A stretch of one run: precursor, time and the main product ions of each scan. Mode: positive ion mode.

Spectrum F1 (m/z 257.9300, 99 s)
vs > 60 %: 239.8496,240.9250. m 5–25 %: 129.9852,137.0811,170.0376,178.0866,182.1287,197.0969,223.1813,226.2847,229.2111. w ≤ 5 %: 88.0833,111.0806,156.2031.

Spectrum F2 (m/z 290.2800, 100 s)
vs > 60 %: 273.1804. s 25–60 %: 226.9374,272.2221. m 5–25 %: 148.1457,167.1218,169.1221,203.1256,216.0512,230.1206,232.1221,232.9600,248.1262. w ≤ 5 %: 153.1735,253.7236.

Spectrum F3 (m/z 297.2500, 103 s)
vs > 60 %: 279.1996. m 5–25 %: 156.1570,157.1888,209.1626,210.2613,237.0768,238.2685,253.2825,261.3171,280.3234. w ≤ 5 %: 199.0135,203.2400,239.2730,251.2366.

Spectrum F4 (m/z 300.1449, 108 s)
vs > 60 %: 282.2137,283.0904. m 5–25 %: 146.1011,154.1908,159.0473,167.1461,212.0092,214.9513,224.0998,240.9714,241.8712,265.1902,272.3206,284.2445.

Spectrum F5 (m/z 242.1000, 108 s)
vs > 60 %: 242.0961. w ≤ 5 %: 106.0647,201.0695.

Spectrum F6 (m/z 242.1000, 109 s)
vs > 60 %: 224.1410. s 25–60 %: 182.1145. m 5–25 %: 129.1120,131.0636,153.9341,180.0296,184.0500,196.0861,200.0826,225.0357. w ≤ 5 %: 108.9007,142.1215,200.9195,205.2373.

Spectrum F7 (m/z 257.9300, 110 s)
vs > 60 %: 98.9753,257.9331. s 25–60 %: 186.0577. m 5–25 %: 142.1591,156.1741,214.9531,238.8809.

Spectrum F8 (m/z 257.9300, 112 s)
vs > 60 %: 240.1568,241.2710. m 5–25 %: 128.0475,138.8942,149.1166,163.1570,169.1339,197.1226,213.1435,214.0786,222.2222,223.1434,226.2436,239.0588.

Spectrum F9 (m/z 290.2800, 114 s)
vs > 60 %: 273.1749. s 25–60 %: 272.0303. m 5–25 %: 167.1077,169.0915,205.0991,217.0055,226.9990,230.1342,248.1744,249.1310,262.1972. w ≤ 5 %: 233.1005,244.2105,247.1543.

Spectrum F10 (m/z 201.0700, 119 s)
vs > 60 %: 88.0946,159.8622. s 25–60 %: 183.1665,192.8681. m 5–25 %: 114.0653,141.8186,159.1688,173.1131,182.1843,183.9333.

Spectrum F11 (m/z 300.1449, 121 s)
vs > 60 %: 283.1378. s 25–60 %: 282.3096. m 5–25 %: 167.9381,169.0770,200.1660,212.1150,226.0906,240.9442,242.2350,244.0960,256.0207,265.1851,280.9464,300.1454.

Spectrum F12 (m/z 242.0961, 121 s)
vs > 60 %: 242.0961. w ≤ 5 %: 106.0647,196.0795,201.0692.

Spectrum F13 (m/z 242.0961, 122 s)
vs > 60 %: 182.1179,214.1740,224.2427,225.2094. s 25–60 %: 111.1254,150.0266,157.1728,196.0748,200.9792,213.0147. m 5–25 %: 130.1475,170.1470,185.1142,208.0802.

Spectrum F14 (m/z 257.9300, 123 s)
vs > 60 %: 98.9751,257.9322. s 25–60 %: 142.1593,186.0590,214.9537. m 5–25 %: 169.0238,172.9439,214.8714,243.7641.

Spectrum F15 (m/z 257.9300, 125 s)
vs > 60 %: 240.2072. s 25–60 %: 241.1585. m 5–25 %: 142.1572,142.9272,170.1017,197.1850,199.1615,200.1996,208.1347,216.9074,222.1042,226.1156,229.1478. w ≤ 5 %: 185.0349.

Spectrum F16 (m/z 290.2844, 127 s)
vs > 60 %: 273.0368. m 5–25 %: 114.0165,169.1208,187.0817,204.8931,227.0452,249.0578,272.0562. w ≤ 5 %: 95.9220,165.9577,192.9454,202.1159,203.0985,262.1928.

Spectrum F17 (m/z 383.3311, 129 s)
vs > 60 %: 284.8423. s 25–60 %: 365.1458. m 5–25 %: 122.9398,154.8463,185.0794,221.0921,262.9985,266.9782,280.8290,295.1901,309.0832,323.0222,327.0024,366.1586.

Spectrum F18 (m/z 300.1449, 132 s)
vs > 60 %: 283.1494. s 25–60 %: 282.2067. m 5–25 %: 127.0500,151.0998,164.9600,180.9740,187.1763,240.1486,241.0725,247.1705,256.1501,258.2090,264.1791,267.1807.

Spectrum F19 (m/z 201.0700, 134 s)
vs > 60 %: 183.2308. s 25–60 %: 126.9273,155.0012,168.9457,184.0308. m 5–25 %: 111.9570,129.0070,139.1480,158.0057,158.9264,182.0263.

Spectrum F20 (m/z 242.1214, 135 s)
vs > 60 %: 224.1181. s 25–60 %: 224.9864. m 5–25 %: 99.0890,111.0875,129.1296,142.0311,155.0402,168.1444,168.9091,182.0203,183.1335,200.1771,206.2644,214.2285.

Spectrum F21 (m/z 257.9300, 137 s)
vs > 60 %: 240.0692. s 25–60 %: 241.0517. m 5–25 %: 144.0460,151.0387,153.0672,181.1868,198.0918,200.0818,213.0868,214.9640,216.0017,223.1919,226.1745,229.1233.

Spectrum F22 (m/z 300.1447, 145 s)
vs > 60 %: 239.1505,282.1954,283.1966. s 25–60 %: 242.2906. m 5–25 %: 202.1468,215.0124,240.2874,241.1741,255.2265,256.1177,258.1457,265.1659,272.1297,284.0848.

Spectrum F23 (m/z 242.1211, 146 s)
vs > 60 %: 224.1310. s 25–60 %: 214.1465. m 5–25 %: 111.0508,153.0072,156.1653,178.0252,182.1408,184.0790,185.0495,196.1193,198.1362,199.9978,205.9788,225.0976.

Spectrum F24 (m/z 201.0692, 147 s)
vs > 60 %: 201.0690. w ≤ 5 %: 106.0648,121.0762,142.0348,183.0578.

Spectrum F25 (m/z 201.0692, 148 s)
vs > 60 %: 152.9464,160.0481. s 25–60 %: 100.0627,101.0953,140.9121. m 5–25 %: 105.0835.

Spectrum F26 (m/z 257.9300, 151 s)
vs > 60 %: 240.2406,241.0928. s 25–60 %: 142.1191,239.2450. m 5–25 %: 123.1307,144.1847,170.1518,197.1745,198.2015,199.0612,211.2560,226.1236,229.1488,230.2125.

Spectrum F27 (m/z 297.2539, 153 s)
vs > 60 %: 279.1992. m 5–25 %: 155.0180,182.1148,209.2227,223.1531,225.0406,231.0707,237.1519,255.2204,265.2047,269.2043,280.2310. w ≤ 5 %: 185.1421,239.2784.

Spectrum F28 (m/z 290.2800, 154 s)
vs > 60 %: 255.1462,272.8843. m 5–25 %: 113.0408,129.0073,227.1654,231.2453,240.9801,245.1512,258.2632,263.8067,273.9709. w ≤ 5 %: 194.9229,204.8667,249.1609.

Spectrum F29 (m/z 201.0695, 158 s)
vs > 60 %: 88.0842,160.0367. s 25–60 %: 97.1332,141.8464,155.1175,173.0453,182.9969. m 5–25 %: 126.9850,153.0252,157.1053,159.0869,169.0324,178.0413,184.0141.

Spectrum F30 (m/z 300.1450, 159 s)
vs > 60 %: 282.2100,283.2651. m 5–25 %: 84.9874,88.1041,136.1131,166.2181,212.2606,239.2519,241.9499,254.2505,258.2581,268.2806. w ≤ 5 %: 117.1331,143.0006.

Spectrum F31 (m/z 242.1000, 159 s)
vs > 60 %: 242.0962. w ≤ 5 %: 201.0689,202.8865.

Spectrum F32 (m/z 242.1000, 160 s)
vs > 60 %: 224.1598. s 25–60 %: 210.1736. m 5–25 %: 111.0445,122.1004,126.9987,135.1462,154.1059,182.2099,199.0989,200.1977,207.2304,223.2740,225.0597,233.0480.

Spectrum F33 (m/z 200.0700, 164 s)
vs > 60 %: 182.0478. s 25–60 %: 172.1528. m 5–25 %: 72.0346,99.0961,100.0669,139.0593,140.0110,158.9316,162.9227,168.0961,183.0039. w ≤ 5 %: 147.0925.

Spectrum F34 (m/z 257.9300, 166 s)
vs > 60 %: 257.9326. s 25–60 %: 98.9751,142.1596,186.0580. m 5–25 %: 151.8704,222.1054,223.0525.

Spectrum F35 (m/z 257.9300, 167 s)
vs > 60 %: 240.1438,241.0167. m 5–25 %: 96.9431,104.0143,141.0365,142.0771,184.9871,197.1083,198.1454,223.1489,239.0444. w ≤ 5 %: 156.0475,186.1158,244.9190.

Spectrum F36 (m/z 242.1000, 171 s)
vs > 60 %: 242.0962. w ≤ 5 %: 106.0647,202.8864.

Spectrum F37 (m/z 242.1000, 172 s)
vs > 60 %: 182.1026,214.1768,224.0871,225.2624. s 25–60 %: 166.9713,170.0669,207.1012. m 5–25 %: 100.0653,158.1971,183.1367,186.8703,199.2214,207.8958,223.1020.

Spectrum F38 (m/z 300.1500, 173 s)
vs > 60 %: 282.1494,283.0679. m 5–25 %: 106.1185,123.1645,127.0790,181.0719,240.1236,241.1022,244.1634,253.1649,258.9025,265.1980,268.0674,284.1784.

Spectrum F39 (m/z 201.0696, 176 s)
vs > 60 %: 160.0294,183.2036. s 25–60 %: 142.1651,155.1398,165.1566. m 5–25 %: 127.1271,141.0267,147.1039,155.9816,160.9846.

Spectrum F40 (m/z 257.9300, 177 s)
vs > 60 %: 257.9334. s 25–60 %: 98.9751,142.1595. m 5–25 %: 156.1752,172.9442,186.0562,214.8710,214.9536,232.8801.

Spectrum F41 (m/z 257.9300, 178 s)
vs > 60 %: 240.0825,241.1134. m 5–25 %: 136.9885,138.9732,140.0914,163.1901,169.8902,186.0265,188.1718,197.1032,212.1636,225.0856,229.2608,238.9997.

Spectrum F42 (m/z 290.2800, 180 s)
vs > 60 %: 273.1211. s 25–60 %: 272.2424. m 5–25 %: 124.9655,203.1710,206.0134,227.1456,231.1222. w ≤ 5 %: 169.0572,184.9673,214.9072,235.1202,244.1625,247.2202,248.9570.

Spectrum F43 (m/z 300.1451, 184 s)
vs > 60 %: 282.1556,283.1323. m 5–25 %: 111.0017,223.1497,240.2858,241.0361,253.2344,255.0964,258.9647,268.2590. w ≤ 5 %: 96.9956,113.9979,241.8549,258.1624.

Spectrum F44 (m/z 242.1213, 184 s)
vs > 60 %: 242.1206. w ≤ 5 %: 106.0648,171.1134,196.0791,201.0687,202.8869,214.0883.

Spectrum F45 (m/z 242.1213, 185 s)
vs > 60 %: 224.1784. s 25–60 %: 179.8467,200.0257,214.2233,225.1208. m 5–25 %: 88.0119,127.0945,128.0476,139.1813,158.1964,170.2182,177.1659,205.9584,223.0824.

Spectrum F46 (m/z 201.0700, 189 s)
vs > 60 %: 88.0135,140.9798,159.9560. s 25–60 %: 118.0949,127.1055,140.0158,141.9867,145.1242,155.1812,156.9857,183.1566. m 5–25 %: 57.0582,173.1108,184.1916.

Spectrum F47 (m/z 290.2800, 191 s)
vs > 60 %: 273.1114. m 5–25 %: 169.1071,185.1528,227.1318,231.1856,233.1318,248.0257. w ≤ 5 %: 189.0900,192.0528,201.9380,204.1750,232.2661,234.2804,255.1796.

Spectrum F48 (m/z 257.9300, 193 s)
vs > 60 %: 240.1772. s 25–60 %: 241.1796. m 5–25 %: 121.0984,163.1607,188.0204,199.1472,214.2329,226.2760,239.1893. w ≤ 5 %: 167.1660,198.1346,213.1103,217.0190,223.0966.

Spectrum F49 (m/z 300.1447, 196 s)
vs > 60 %: 282.3043,283.1851. m 5–25 %: 110.9886,187.1869,195.1048,225.1780,239.9130,241.0766,241.9658,250.2027,258.1741,258.9295,264.9980,284.0727.

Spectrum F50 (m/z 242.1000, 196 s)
vs > 60 %: 242.0961. w ≤ 5 %: 106.0649.

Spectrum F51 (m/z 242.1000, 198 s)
vs > 60 %: 224.0657. s 25–60 %: 182.0292,214.1427. m 5–25 %: 109.0999,110.9607,123.0913,137.1103,140.1556,187.0400,196.1802,197.1534,200.9489,212.0447,225.0481.

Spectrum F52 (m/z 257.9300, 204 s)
vs > 60 %: 240.2228. s 25–60 %: 142.1095,241.1272. m 5–25 %: 155.9301,170.1588,171.9507,173.2176,197.0082,198.1096,212.1668,217.2037,225.0054,230.2077,239.1174.

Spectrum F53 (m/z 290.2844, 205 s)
vs > 60 %: 273.0656. s 25–60 %: 272.1347. m 5–25 %: 128.9230,168.8188,185.1172,227.0432,229.9472,231.1412,232.8773,246.2125,248.0641,250.0157,255.1975,262.1181.

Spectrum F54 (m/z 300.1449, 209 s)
vs > 60 %: 282.2546,283.2166. m 5–25 %: 168.0446,179.1544,188.2389,195.0833,228.0749,236.0121,238.2610,240.9358,242.1692,254.1945,255.2499,265.2651.

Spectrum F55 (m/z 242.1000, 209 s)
vs > 60 %: 106.0642,201.0685. s 25–60 %: 214.2174.

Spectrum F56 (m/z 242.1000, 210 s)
vs > 60 %: 223.9961. s 25–60 %: 122.0846,224.8216. m 5–25 %: 111.0642,169.9469,171.1365,183.1151,184.1949,196.1119,200.9188,210.0338. w ≤ 5 %: 150.1398,180.9329,182.0049.

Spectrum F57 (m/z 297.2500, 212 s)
vs > 60 %: 279.1677. m 5–25 %: 97.1085,123.0958,177.1737,180.9401,227.0798,234.0634,235.1221,236.9592,238.9639,253.1509,255.1279,261.1875,280.1224.

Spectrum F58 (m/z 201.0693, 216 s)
vs > 60 %: 127.0021,160.0618,182.9882. s 25–60 %: 159.0787,165.1102. m 5–25 %: 89.1192,112.0924,128.0652,142.0912,155.0772,169.1815,173.0016,184.0186. w ≤ 5 %: 120.9424.

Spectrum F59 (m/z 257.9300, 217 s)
vs > 60 %: 240.1848,241.1852. s 25–60 %: 142.0118,239.2043. m 5–25 %: 102.0655,156.1133,193.9779,198.1818,200.9962,212.9129,214.0176. w ≤ 5 %: 138.0831,170.0765,211.1952.

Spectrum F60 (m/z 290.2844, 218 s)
vs > 60 %: 273.0459. m 5–25 %: 169.0701,218.2638,227.0154,230.9727,232.1855,271.9998. w ≤ 5 %: 95.1273,128.9390,139.0532,205.0422,228.0426,249.0573,265.1973.

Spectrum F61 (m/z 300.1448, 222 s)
vs > 60 %: 282.1808,283.1763. m 5–25 %: 151.0294,154.1404,172.1999,199.0953,207.0967,226.1259,240.1139,241.0414,255.7778,258.1175,268.2538,283.8426.

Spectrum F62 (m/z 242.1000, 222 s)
vs > 60 %: 242.0960. w ≤ 5 %: 106.0648,201.0694.

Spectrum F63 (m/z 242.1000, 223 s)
vs > 60 %: 224.0962. m 5–25 %: 111.0983,111.9254,113.0399,141.1859,141.9449,154.9943,181.1602,196.1805,198.9265,199.9518,200.8716,214.2218,224.9627.

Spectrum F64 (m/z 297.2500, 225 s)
vs > 60 %: 279.1638. m 5–25 %: 119.0622,123.0748,155.8658,165.1552,195.0221,236.9146,238.7953,253.0342,261.2551,280.1582. w ≤ 5 %: 156.8821,209.1375,219.1137.

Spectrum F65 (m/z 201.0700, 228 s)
vs > 60 %: 88.1243,160.0559. s 25–60 %: 86.9769,128.1206,142.0952. m 5–25 %: 83.0715,156.9136,164.9818,165.9467,183.0114.

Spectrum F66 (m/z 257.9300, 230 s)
vs > 60 %: 240.2848,241.1645. m 5–25 %: 59.0114,101.0353,107.0943,157.9810,171.9299,176.0503,178.1251,187.9852,197.0947,198.9273,200.0946,229.1946.

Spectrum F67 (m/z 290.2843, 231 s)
vs > 60 %: 273.2221. m 5–25 %: 122.0766,169.1048,205.0852,220.2342,227.1403,230.1093,255.1211. w ≤ 5 %: 71.0947,189.2026,234.0557,237.1793,241.1229,246.8623.

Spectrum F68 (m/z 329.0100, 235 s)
vs > 60 %: 98.9840. s 25–60 %: 174.9921. m 5–25 %: 117.0730,176.9892,226.8867,243.8920,268.2634,286.2197. w ≤ 5 %: 164.9298,252.9961,287.2232.

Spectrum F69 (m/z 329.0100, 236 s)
vs > 60 %: 252.9987. s 25–60 %: 250.9495. m 5–25 %: 75.0602,116.9496,175.0059,176.8941,268.1493,269.0486,269.9841,286.0993,287.2410,310.1630,311.2291. w ≤ 5 %: 252.0502.

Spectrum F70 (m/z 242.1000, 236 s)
vs > 60 %: 242.0960. w ≤ 5 %: 106.0648,171.1133,214.2171.

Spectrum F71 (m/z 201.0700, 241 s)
vs > 60 %: 88.1039. s 25–60 %: 140.9866,142.0759,160.0878. m 5–25 %: 159.0661,166.8204,172.8819,175.0437,183.0855,183.9638. w ≤ 5 %: 109.0549,114.9565,168.8621.

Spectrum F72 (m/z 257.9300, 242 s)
vs > 60 %: 240.1988. s 25–60 %: 239.1194,241.1518. m 5–25 %: 109.0883,126.1302,142.1540,146.0302,170.0583,193.8055,198.0298,211.7617,223.0103,225.9348,229.8114.

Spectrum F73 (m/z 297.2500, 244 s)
vs > 60 %: 279.1579. m 5–25 %: 156.1935,195.9892,209.1842,213.1242,237.0938,239.1902,261.2494,280.0607. w ≤ 5 %: 236.2522,254.1592,265.2627,269.2554,278.0539.

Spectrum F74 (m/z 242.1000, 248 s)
vs > 60 %: 242.0961. w ≤ 5 %: 106.0647,171.1120,201.0675.

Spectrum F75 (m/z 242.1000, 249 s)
vs > 60 %: 224.1834. s 25–60 %: 157.1666,167.8349,183.1446,214.1857,225.2057. m 5–25 %: 129.0735,142.1843,156.0660,172.0994,182.1046,196.2253,200.0063,200.8921.

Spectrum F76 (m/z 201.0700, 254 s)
vs > 60 %: 159.9266. s 25–60 %: 142.0850,173.1865,183.0631,184.0423. m 5–25 %: 101.0195,122.8555,130.0324,154.0615,172.0170. w ≤ 5 %: 88.9584.

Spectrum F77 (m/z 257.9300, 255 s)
vs > 60 %: 240.2859. s 25–60 %: 241.1829. m 5–25 %: 128.0718,143.0359,144.1354,156.1955,171.1994,185.1606,197.0101,198.1468,221.1266,226.2193. w ≤ 5 %: 223.1349,229.0793.

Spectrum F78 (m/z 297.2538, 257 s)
vs > 60 %: 279.2292. m 5–25 %: 156.1877,209.0262,235.1669,237.2388,251.1618,255.1538,269.1883,280.1866. w ≤ 5 %: 157.0858,163.0009,183.2076,240.0730,263.2108.

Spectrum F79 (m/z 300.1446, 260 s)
vs > 60 %: 282.3423,283.2196. m 5–25 %: 106.1353,114.1088,172.0793,185.0757,229.0999,240.0474,242.0842,254.2186,263.9641,273.3438. w ≤ 5 %: 183.0536,212.0823.

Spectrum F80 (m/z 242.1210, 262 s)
vs > 60 %: 242.1207. w ≤ 5 %: 98.9752,106.0647,171.1118,201.0694,214.2169.

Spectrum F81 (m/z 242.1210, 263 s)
vs > 60 %: 224.2170. m 5–25 %: 88.0410,157.9573,173.0663,184.0588,196.1759,200.1273,205.1748,218.9686,225.2404. w ≤ 5 %: 115.0576,140.1015,156.0994,201.0340.

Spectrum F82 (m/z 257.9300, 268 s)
vs > 60 %: 239.2203,240.1854. s 25–60 %: 142.1865,144.0938,241.1644. m 5–25 %: 83.0707,88.0633,143.1765,170.0562,199.0171,209.9225,212.2110,214.1860,226.2447.

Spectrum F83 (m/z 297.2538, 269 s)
vs > 60 %: 279.2044. m 5–25 %: 169.1006,237.0870,251.1963,261.1924,265.2393,280.1843. w ≤ 5 %: 139.0235,164.9936,209.2502,221.1814,233.1534,239.1021,252.2938.

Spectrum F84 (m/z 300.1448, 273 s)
vs > 60 %: 283.0854. s 25–60 %: 282.1293. m 5–25 %: 112.1164,114.1548,137.0529,165.2152,168.0118,172.1462,182.0899,184.1769,200.1159,215.0996,242.1886,254.2635.

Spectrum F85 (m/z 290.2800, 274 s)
vs > 60 %: 273.0985. s 25–60 %: 227.0672. m 5–25 %: 248.2646,255.1439,274.0059. w ≤ 5 %: 131.0590,167.0816,169.0991,191.1150,231.1773,232.1096,245.1095,249.0143,263.2247.

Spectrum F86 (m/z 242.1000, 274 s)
vs > 60 %: 242.0961. w ≤ 5 %: 106.0646,171.1124,201.0700,214.2170.

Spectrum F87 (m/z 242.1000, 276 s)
vs > 60 %: 224.2827. m 5–25 %: 111.1073,123.0192,151.1003,155.0904,156.1720,158.1142,166.1046,182.0863,199.1596,200.9772,208.1774,209.2080,225.2350.

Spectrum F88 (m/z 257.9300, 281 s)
vs > 60 %: 240.2040,241.1122. s 25–60 %: 215.0303. m 5–25 %: 88.0635,89.0441,142.1045,144.0944,169.8047,184.0238,198.1067,200.1273,202.1267,214.2481,216.1243.

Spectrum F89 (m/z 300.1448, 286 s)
vs > 60 %: 282.1690,283.1471. m 5–25 %: 209.1483,211.1431,212.0949,213.1070,214.9074,226.1348,240.2484,241.0775,242.0014,254.1080,264.0951,265.2150.

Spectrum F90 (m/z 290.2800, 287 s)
vs > 60 %: 273.1008. s 25–60 %: 272.1483. m 5–25 %: 127.0849,168.9861,227.0937,231.0418,237.1754,248.0403,262.1488. w ≤ 5 %: 157.9356,176.0833,184.8878,246.2299,256.2064.

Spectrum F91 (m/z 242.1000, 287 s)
vs > 60 %: 242.0962. w ≤ 5 %: 106.0649,171.1138,201.0691.

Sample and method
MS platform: LTQ Velos ETD
Run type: blank
Method: LC-MS/MS lipidomics, positive mode
Study: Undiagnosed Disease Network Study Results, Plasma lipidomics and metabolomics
